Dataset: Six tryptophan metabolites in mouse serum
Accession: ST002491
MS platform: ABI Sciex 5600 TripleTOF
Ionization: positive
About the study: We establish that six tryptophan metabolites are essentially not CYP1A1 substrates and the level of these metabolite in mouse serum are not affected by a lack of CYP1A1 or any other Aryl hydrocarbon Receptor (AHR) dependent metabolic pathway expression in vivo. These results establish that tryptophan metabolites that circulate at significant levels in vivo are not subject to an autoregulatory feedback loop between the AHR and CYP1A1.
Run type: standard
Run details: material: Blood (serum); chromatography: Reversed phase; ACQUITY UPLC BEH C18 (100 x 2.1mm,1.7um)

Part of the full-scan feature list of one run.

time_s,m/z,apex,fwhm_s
293,138.9789,6.8e1,96
293,67.0220,6.4e1,31
293,177.0898,5.1e1,70
293,155.0703,4.8e1,13
293,201.0745,4.4e1,16
293,216.9235,4.4e1,21
295,216.1016,3.5e1,31
298,68.9931,2.3e2,316
298,209.9444,7.8e1,93
298,125.9648,4.6e1,70
298,225.9141,4.3e1,31
298,298.2363,4.0e1,31
301,82.9962,1.8e2,319
301,363.0754,7.9e1,31
301,292.1017,6.7e1,21
301,181.9284,4.0e1,31
301,193.9180,3.7e1,39
301,283.8242,3.4e1,34
301,101.9630,3.4e1,47
303,195.1201,4.2e1,21
303,221.1531,3.5e1,75
306,156.0416,1.5e2,10
306,181.0836,1.1e2,10
306,204.0989,7.1e1,21
306,219.1750,6.5e1,36
306,167.0726,4.5e1,23
306,121.0644,3.9e1,70
306,56.9417,3.3e1,49
308,167.9162,2.0e2,13
308,131.9678,2.0e2,16
308,355.1100,1.6e2,13
308,215.0888,1.3e2,18
308,213.1097,1.2e2,16
308,267.1183,1.1e2,18
308,241.8844,1.1e2,28
308,76.4867,9.7e1,26
308,109.9430,9.3e1,18
308,69.0107,8.5e1,36
308,197.0788,7.2e1,31
308,257.2472,6.7e1,28
